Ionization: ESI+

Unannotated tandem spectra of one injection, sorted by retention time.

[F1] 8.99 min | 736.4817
736.4846 (100%) 309.2798 (24%) 323.2576 (24%) 733.9938 (15%) 307.2628 (13%) 734.5115 (13%) 733.4937 (12%) 733.0061 (11%) 733.5856 (11%) 99.0782 (10%) 734.5582 (10%) 734.8555 (9%) 279.2310 (9%) 280.2307 (8%) 683.1957 (8%) 305.8820 (7%) 732.5734 (7%) 734.4578 (7%) 125.0951 (6%) 419.2249 (6%) 733.5410 (6%) 272.1801 (6%)

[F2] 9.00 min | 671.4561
671.4514 (100%) 308.2617 (21%) 669.4845 (21%) 263.2378 (18%) 669.9460 (18%) 309.2784 (16%) 669.4440 (15%) 668.4247 (14%) 108.0832 (14%) 349.2213 (12%) 669.6511 (11%) 134.0960 (10%) 486.6830 (10%) 307.2645 (10%) 667.9435 (10%) 169.1880 (10%) 308.2053 (10%) 667.2142 (10%) 363.3138 (9%) 269.1563 (9%) 276.1796 (9%) 326.2432 (9%)

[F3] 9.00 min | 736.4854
736.4810 (100%) 309.2822 (33%) 733.5040 (18%) 734.9806 (16%) 85.1000 (15%) 734.0095 (15%) 732.4808 (14%) 734.5065 (12%) 310.2876 (11%) 650.4593 (11%) 173.1434 (9%) 653.4899 (9%) 733.5681 (9%) 185.1214 (8%) 728.0043 (8%) 347.1924 (8%) 679.4400 (8%) 734.1487 (8%) 265.2560 (7%) 303.1763 (7%) 353.3159 (7%) 436.2126 (7%)

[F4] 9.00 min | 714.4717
714.4760 (100%) 307.2628 (26%) 309.2797 (18%) 137.1365 (12%) 711.5510 (11%) 145.1087 (10%) 323.2522 (10%) 89.0595 (10%) 283.2703 (10%) 228.1370 (9%) 99.0790 (9%) 241.8277 (9%) 712.4998 (9%) 327.1903 (8%) 606.4121 (8%) 325.2688 (8%) 459.2968 (8%) 555.6930 (8%) 299.8692 (7%) 310.2807 (7%) 520.9901 (7%) 652.4324 (7%)

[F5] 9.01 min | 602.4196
411.3620 (100%) 412.3626 (46%) 599.3939 (22%) 600.0734 (21%) 81.0325 (16%) 99.0802 (14%) 599.7450 (14%) 318.1713 (13%) 85.1098 (12%) 257.9228 (12%) 602.4248 (12%) 409.2675 (10%) 599.4839 (10%) 331.2353 (9%) 264.1858 (9%) 581.0273 (9%) 297.1364 (9%) 156.1088 (8%) 214.1319 (8%) 252.1606 (8%) 322.2049 (8%) 197.9722 (8%)

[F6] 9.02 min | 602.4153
411.3637 (100%) 599.4362 (33%) 599.3970 (30%) 317.1742 (28%) 380.2473 (26%) 99.0792 (20%) 412.3642 (19%) 319.1899 (16%) 247.8295 (16%) 600.4140 (15%) 413.3668 (13%) 599.5274 (13%) 179.0567 (12%) 437.7937 (12%) 173.0791 (12%) 438.2877 (12%) 117.0905 (11%) 600.5063 (11%) 565.3947 (10%) 81.0270 (9%) 186.1293 (9%) 322.1995 (9%)

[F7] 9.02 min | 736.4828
736.4811 (100%) 309.2758 (18%) 733.9980 (15%) 734.5809 (12%) 734.4844 (9%) 323.2542 (9%) 263.2362 (8%) 733.4843 (8%) 568.1364 (7%) 403.2238 (7%) 96.0885 (6%) 698.0875 (6%) 731.4459 (6%) 233.0836 (6%) 369.3820 (6%) 729.0074 (6%) 177.1465 (6%) 275.1479 (6%) 312.2955 (6%) 611.3804 (6%) 606.4534 (6%) 676.0884 (6%)

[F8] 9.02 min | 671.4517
671.4611 (100%) 309.2773 (43%) 307.2599 (29%) 667.5723 (26%) 99.0764 (22%) 669.4437 (21%) 233.0924 (18%) 265.2534 (17%) 331.1800 (17%) 324.2814 (17%) 648.9656 (17%) 669.7715 (17%) 255.1684 (16%) 255.0862 (15%) 667.4817 (15%) 407.3593 (15%) 150.1397 (14%) 329.2135 (14%) 668.7533 (14%) 139.1122 (14%) 181.0837 (14%) 261.2195 (14%)

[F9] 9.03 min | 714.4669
714.4722 (100%) 711.9986 (14%) 307.2566 (13%) 279.2361 (12%) 309.2843 (12%) 367.2676 (11%) 264.1736 (11%) 711.3434 (9%) 326.7375 (9%) 711.5594 (8%) 702.5251 (7%) 711.1848 (6%) 283.2586 (6%) 712.4645 (6%) 117.0930 (6%) 358.9073 (6%) 711.1296 (6%) 83.0857 (6%) 457.2761 (6%) 712.1558 (6%) 137.0980 (6%) 214.1379 (6%)

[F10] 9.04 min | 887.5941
887.5901 (100%) 117.0901 (28%) 885.6155 (28%) 864.5915 (24%) 833.9153 (20%) 885.0848 (19%) 358.1054 (16%) 736.6767 (16%) 884.5723 (15%) 832.5656 (15%) 175.1358 (14%) 273.1891 (14%) 524.3396 (14%) 793.5239 (14%) 206.1338 (14%) 853.5808 (14%) 309.2781 (13%) 161.1468 (13%) 214.1181 (13%) 621.4182 (13%) 807.5339 (13%) 884.0956 (12%)

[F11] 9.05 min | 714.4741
714.4642 (100%) 712.4969 (32%) 323.2616 (25%) 711.8030 (20%) 307.2581 (18%) 133.1019 (14%) 253.1411 (14%) 711.1367 (14%) 99.0743 (13%) 239.1370 (13%) 681.1552 (13%) 712.0272 (13%) 309.2764 (13%) 710.7642 (12%) 300.2034 (12%) 687.3864 (12%) 267.1750 (11%) 270.7298 (11%) 278.6904 (11%) 301.1581 (11%) 323.1379 (11%) 514.3514 (11%)

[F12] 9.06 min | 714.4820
309.2786 (100%) 711.5871 (74%) 117.0903 (67%) 711.9891 (64%) 310.2868 (63%) 131.0722 (60%) 133.0880 (60%) 175.1458 (52%) 273.1972 (52%) 710.9793 (52%) 266.2734 (47%) 308.2810 (44%) 222.1421 (43%) 712.4652 (41%) 233.2376 (37%) 343.0319 (37%) 712.1379 (37%) 227.1475 (36%) 347.2794 (36%) 353.0956 (36%) 506.6740 (36%) 696.4913 (36%)

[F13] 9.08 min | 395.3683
395.3692 (100%) 133.1045 (20%) 393.2193 (15%) 93.0696 (14%) 134.0977 (14%) 393.1953 (13%) 203.1078 (11%) 241.1911 (11%) 354.3762 (10%) 97.1017 (9%) 141.1663 (9%) 187.1405 (9%) 370.1206 (8%) 207.2121 (8%) 173.1333 (8%) 393.3476 (8%) 212.1135 (7%) 245.2287 (7%) 160.1124 (7%) 213.1618 (7%) 221.1536 (7%) 121.1029 (7%)

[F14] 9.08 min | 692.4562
692.4568 (100%) 689.4759 (65%) 309.2766 (30%) 690.4941 (26%) 688.9843 (21%) 190.9018 (20%) 323.2560 (18%) 133.0815 (17%) 685.4694 (17%) 311.1961 (15%) 358.8090 (15%) 365.9995 (15%) 690.0682 (15%) 426.7782 (14%) 689.2346 (14%) 108.0860 (14%) 331.2148 (14%) 311.2984 (13%) 501.2932 (13%) 468.3179 (13%) 686.8996 (13%) 120.9659 (12%)

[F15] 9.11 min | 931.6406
931.6377 (100%) 927.6222 (13%) 167.1391 (12%) 929.5906 (10%) 299.2967 (10%) 929.6846 (10%) 928.5700 (9%) 843.5466 (9%) 847.5488 (9%) 273.1821 (9%) 369.1384 (8%) 928.9995 (8%) 89.0607 (7%) 544.2869 (7%) 586.3087 (7%) 676.7528 (7%) 927.6924 (7%) 928.1273 (7%) 408.2937 (7%) 844.9974 (7%) 853.5852 (7%) 921.1439 (7%)

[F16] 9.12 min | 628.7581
628.7625 (100%) 117.0887 (25%) 626.4098 (17%) 625.0275 (14%) 626.9183 (12%) 145.0898 (11%) 190.9030 (11%) 625.5295 (10%) 563.3695 (10%) 339.2785 (9%) 252.8281 (9%) 625.4774 (8%) 319.1954 (8%) 389.2486 (8%) 458.2039 (8%) 626.0277 (8%) 218.1504 (7%) 418.9011 (7%) 186.1238 (7%) 228.8842 (7%) 273.9440 (7%) 324.2773 (7%)

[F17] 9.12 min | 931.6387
931.6436 (100%) 844.5602 (11%) 929.6381 (9%) 186.1260 (8%) 847.5638 (6%) 424.9947 (6%) 907.8376 (6%) 928.6763 (6%) 747.5365 (5%) 787.0297 (5%) 929.1505 (5%) 227.0964 (5%) 848.0737 (5%) 849.5695 (5%) 928.6108 (5%) 760.0173 (5%) 880.6140 (5%) 694.3777 (5%) 927.6188 (5%) 361.1777 (4%) 622.9845 (4%) 860.0031 (4%)

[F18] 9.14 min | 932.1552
932.1461 (100%) 930.6494 (35%) 929.6371 (22%) 930.5902 (12%) 930.1070 (11%) 879.3923 (11%) 406.3229 (10%) 928.1465 (9%) 847.5483 (9%) 869.5574 (8%) 152.1512 (8%) 848.0413 (8%) 928.7407 (7%) 839.6021 (7%) 822.5180 (7%) 848.5787 (7%) 609.3522 (7%) 825.5431 (7%) 851.5596 (7%) 929.1773 (7%) 844.5355 (7%) 119.0822 (6%)

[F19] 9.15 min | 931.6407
931.6448 (100%) 847.5637 (20%) 244.1726 (18%) 309.2851 (12%) 844.5479 (10%) 797.4644 (10%) 409.2223 (9%) 927.5907 (9%) 930.0573 (9%) 342.1679 (8%) 759.5123 (8%) 847.9966 (8%) 170.0546 (7%) 337.2579 (7%) 849.5673 (7%) 173.1165 (7%) 393.2376 (7%) 397.2762 (7%) 928.6581 (7%) 915.5801 (7%) 927.6750 (7%) 929.9082 (7%)

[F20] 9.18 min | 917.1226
917.1179 (100%) 175.1331 (73%) 913.5971 (54%) 915.1008 (39%) 117.0900 (37%) 914.9528 (36%) 914.6055 (35%) 914.5301 (30%) 215.1409 (29%) 806.5420 (28%) 915.5634 (28%) 235.1700 (27%) 273.1888 (26%) 835.0461 (26%) 447.2930 (25%) 912.6388 (25%) 914.6807 (25%) 101.0571 (22%) 302.2061 (21%) 361.2429 (21%) 818.0412 (21%) 913.7170 (21%)

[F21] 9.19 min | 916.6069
916.6113 (100%) 914.6035 (32%) 894.1003 (23%) 914.6630 (21%) 233.1791 (18%) 302.2066 (17%) 563.3886 (16%) 101.0966 (15%) 389.2674 (14%) 914.5536 (14%) 761.0089 (13%) 331.2224 (13%) 913.6110 (13%) 857.2232 (12%) 195.1602 (12%) 283.2587 (12%) 322.8535 (12%) 322.9063 (12%) 908.0801 (12%) 511.2491 (11%) 83.0839 (11%) 752.1899 (11%)

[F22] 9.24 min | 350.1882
350.1909 (100%) 218.1101 (34%) 143.9831 (29%) 98.9842 (26%) 348.1703 (26%) 223.0911 (24%) 182.1400 (20%)

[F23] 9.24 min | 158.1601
102.0920 (100%) 114.1011 (48%) 115.9607 (34%)

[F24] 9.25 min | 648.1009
648.1089 (100%) 645.5024 (24%) 645.0186 (21%) 645.4371 (19%) 646.0761 (16%) 644.9363 (15%) 646.3103 (14%) 244.1610 (13%) 646.4666 (13%) 644.4610 (13%) 247.8226 (13%) 158.1192 (12%) 619.7409 (12%) 302.2946 (12%) 205.1351 (11%) 310.3300 (11%) 186.1311 (11%) 265.1835 (10%) 190.8997 (10%) 217.1161 (10%) 283.1218 (10%) 308.0919 (10%)

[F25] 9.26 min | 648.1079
648.1096 (100%) 644.4600 (49%) 645.5106 (37%) 645.4564 (34%) 646.5046 (33%) 645.9262 (22%) 103.0797 (22%) 233.1699 (22%) 645.2037 (22%) 319.2235 (21%) 99.0769 (20%) 503.9940 (20%) 644.9722 (20%) 503.1448 (20%) 644.6927 (20%) 392.9210 (19%) 562.8722 (19%) 570.3668 (19%) 644.9139 (19%) 644.5931 (19%) 117.0877 (18%) 166.1272 (18%)

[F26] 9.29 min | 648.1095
648.1026 (100%) 645.4667 (19%) 244.1695 (17%) 646.4337 (16%) 115.0770 (12%) 644.4394 (11%) 245.2303 (11%) 123.1134 (10%) 89.0754 (9%) 309.1313 (8%) 605.5860 (8%) 101.0629 (8%) 145.9900 (8%) 326.3005 (8%) 564.6602 (8%) 621.3920 (8%) 517.8732 (8%) 211.0594 (7%) 377.3849 (7%) 377.4551 (7%) 99.0767 (7%) 201.1150 (7%)

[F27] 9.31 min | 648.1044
648.1093 (100%) 646.5114 (11%) 644.6796 (9%) 645.5253 (9%) 176.1426 (9%) 389.2435 (8%) 117.0909 (7%) 645.4698 (6%) 302.2098 (6%) 99.0802 (6%) 645.9086 (6%) 195.8038 (6%) 445.2736 (6%) 286.1795 (5%) 644.4547 (5%) 184.1016 (5%) 356.7650 (5%) 159.0176 (5%) 645.7205 (5%) 186.1211 (5%) 622.3148 (5%) 233.1762 (4%)

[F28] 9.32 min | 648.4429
648.4381 (100%) 175.1322 (8%) 117.0911 (5%) 438.7875 (5%) 646.5377 (5%) 244.1641 (5%) 645.2942 (4%) 272.1831 (4%) 642.8489 (4%) 273.1863 (4%) 583.9054 (4%) 286.8636 (3%) 305.8667 (3%) 644.7021 (3%) 291.2095 (3%) 646.3050 (3%) 379.2337 (3%) 409.1834 (3%) 517.4351 (3%) 524.3572 (3%) 645.1802 (3%) 645.4612 (3%)

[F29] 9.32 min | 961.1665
961.1641 (100%) 959.6326 (24%) 959.5423 (20%) 957.6040 (14%) 958.3293 (14%) 736.4951 (13%) 957.7092 (13%) 958.1122 (10%) 286.0411 (10%) 958.6446 (9%) 937.5358 (9%) 923.4179 (9%) 113.0639 (8%) 160.1219 (8%) 904.6219 (8%) 792.2185 (8%) 210.8820 (8%) 874.0771 (8%) 215.1296 (7%) 295.0447 (7%) 702.4552 (7%) 288.1940 (7%)

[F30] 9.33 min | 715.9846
715.9745 (100%) 713.5177 (62%) 714.4693 (31%) 415.2169 (26%) 713.9641 (24%) 570.3889 (22%) 309.2811 (21%) 262.1582 (19%) 712.4819 (19%) 301.1928 (18%) 236.1452 (17%) 302.2139 (17%) 259.2395 (17%) 195.8019 (16%) 215.1354 (15%) 249.1173 (15%) 176.1398 (15%) 233.1766 (15%) 405.2556 (15%) 532.6868 (14%) 642.9231 (14%) 299.1228 (14%)
